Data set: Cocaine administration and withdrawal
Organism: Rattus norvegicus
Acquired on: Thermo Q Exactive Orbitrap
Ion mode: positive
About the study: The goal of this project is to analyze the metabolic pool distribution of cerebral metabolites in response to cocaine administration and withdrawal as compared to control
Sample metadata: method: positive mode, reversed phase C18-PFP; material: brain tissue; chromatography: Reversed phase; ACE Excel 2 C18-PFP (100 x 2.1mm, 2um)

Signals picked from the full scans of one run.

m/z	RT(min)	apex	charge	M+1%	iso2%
87.1	5.28	5.2e5	1	6	-
101.2	5.28	1.3e5	-	-	-
96.2	5.32	1.4e5	-	-	-
206.2	5.32	1.3e5	-	-	-
290.1	5.33	1.4e5	1	27	15
450.2	5.36	1.7e7	1	24	4
433.1	5.36	5.2e6	1	21	4
455.4	5.36	3.5e6	1	22	5
492.1	5.36	2.3e5	1	34	-
394.2	5.45	2.4e5	1	25	-
272.4	5.45	1.4e5	1	31	-
522.3	5.46	1.4e7	1	28	6
527.5	5.46	3.1e6	1	31	6
505.2	5.46	2.9e6	1	27	5
564.1	5.46	1.9e5	1	43	27
281.2	5.46	1.6e5	-	-	-
280.2	5.46	1.4e5	-	-	-
281.4	5.47	1.5e5	-	-	-
370.2	5.47	2.6e5	1	22	-
102.2	5.49	5.1e5	1	8	-
346.1	5.51	1.9e5	1	23	-
96.3	5.51	1.5e5	-	-	-
396.2	5.53	5.1e5	1	25	-
401.4	5.53	2.1e5	1	27	9
594.3	5.54	9.0e6	1	33	7
599.6	5.54	2.1e6	1	30	8
577.2	5.54	1.4e6	1	32	7
480.3	5.54	3.0e5	1	37	9
576.5	5.55	2.2e5	-	-	-
320.2	5.55	1.5e5	1	25	-
372.2	5.56	3.4e5	1	25	-
343.0	5.62	1.3e5	-	-	-
666.4	5.63	5.2e6	1	36	9
671.6	5.63	1.8e6	1	42	9
649.2	5.63	5.1e5	1	37	10
348.2	5.64	2.7e5	1	23	9
322.2	5.64	1.7e5	1	26	10
353.4	5.64	1.6e5	1	39	-
374.1	5.68	1.1e6	1	20	5
379.4	5.68	3.6e5	-	-	-
734.8	5.68	2.9e5	1	38	13
357.2	5.68	1.3e5	1	34	-
738.4	5.72	1.2e6	1	39	11
378.3	5.72	2.9e5	-	-	-
743.7	5.72	2.0e5	1	45	-
161.0	5.80	1.9e5	-	-	-
810.4	5.82	1.6e5	1	55	20
414.4	5.82	1.3e5	1	22	-
870.5	5.83	1.5e5	1	60	-
610.3	5.83	1.4e5	1	51	27
391.1	5.84	2.1e5	1	31	-
381.4	5.85	3.7e5	1	22	8
370.9	5.85	2.2e5	1	28	-
359.2	5.85	1.7e5	1	26	-
376.1	5.86	8.8e5	1	23	-
738.8	5.86	3.9e5	1	37	-
388.1	5.87	1.9e5	-	-	-
417.4	5.93	6.3e5	1	27	5
411.7	5.93	7.6e5	-	-	-
603.6	5.93	1.4e5	1	47	-
805.2	5.94	1.4e7	-	-	-
811.0	5.94	8.5e6	1	42	12
810.2	5.94	2.0e6	-	-	-
394.6	5.94	1.1e6	-	-	-
809.5	5.94	3.3e5	-	-	-
802.7	5.94	2.2e5	-	-	-
619.4	5.94	1.7e5	-	-	-
806.7	5.95	4.1e6	1	26	-
826.7	5.95	1.4e5	1	31	-
395.2	5.96	8.3e6	1	22	4
620.6	5.96	6.6e5	1	54	17
454.0	5.96	3.9e5	1	30	-
410.4	5.96	2.6e5	-	-	-
412.9	5.96	1.5e5	-	-	-
409.9	5.97	1.5e5	-	-	-
206.0	6.00	1.9e5	-	-	-
328.1	6.02	1.4e5	-	-	-
204.8	6.02	1.4e6	-	-	-
173.0	6.02	1.3e6	-	-	-
206.7	6.02	9.1e5	-	-	-
175.0	6.02	7.2e5	-	-	-
326.7	6.02	6.2e5	-	-	-
328.7	6.02	6.1e5	-	-	-
198.8	6.02	6.0e5	-	-	-
330.7	6.02	5.5e5	1	25	-
208.7	6.02	4.5e5	-	-	-
282.6	6.02	4.2e5	1	12	-
177.0	6.02	4.2e5	-	-	-
204.1	6.02	3.4e5	-	-	-
207.9	6.02	3.2e5	-	-	-
87.2	6.02	3.2e5	1	10	-
329.9	6.02	2.6e5	-	-	-
332.7	6.02	2.4e5	1	25	-
268.7	6.02	2.3e5	-	-	-
176.1	6.02	2.1e5	-	-	-
256.9	6.02	1.8e5	-	-	-
300.6	6.02	1.4e5	-	-	-
160.9	6.03	2.9e5	-	-	-
288.6	6.03	2.1e5	-	-	-
200.8	6.03	2.0e5	-	-	-
174.3	6.03	1.4e5	-	-	-
870.5	6.09	1.8e5	1	79	-
608.3	6.15	1.6e5	-	-	-
186.9	6.23	2.9e5	-	-	-
181.0	6.24	6.4e5	-	-	-
153.1	6.24	1.5e5	-	-	-
139.1	6.25	2.8e5	-	-	-
206.6	6.26	2.2e5	-	-	-
125.2	6.26	1.9e5	1	10	-
212.6	6.26	1.6e5	-	-	-
180.3	6.28	1.6e5	-	-	-
182.0	6.29	3.7e5	1	17	-
195.2	6.29	3.5e5	-	-	-
164.2	6.29	1.4e5	-	-	-
195.8	6.30	1.9e6	1	16	5
194.0	6.31	1.6e5	-	-	-
96.8	6.34	1.2e6	1	4	-
96.0	6.38	1.6e5	-	-	-
165.0	6.44	2.8e5	-	-	-
209.8	6.53	2.6e5	-	-	-
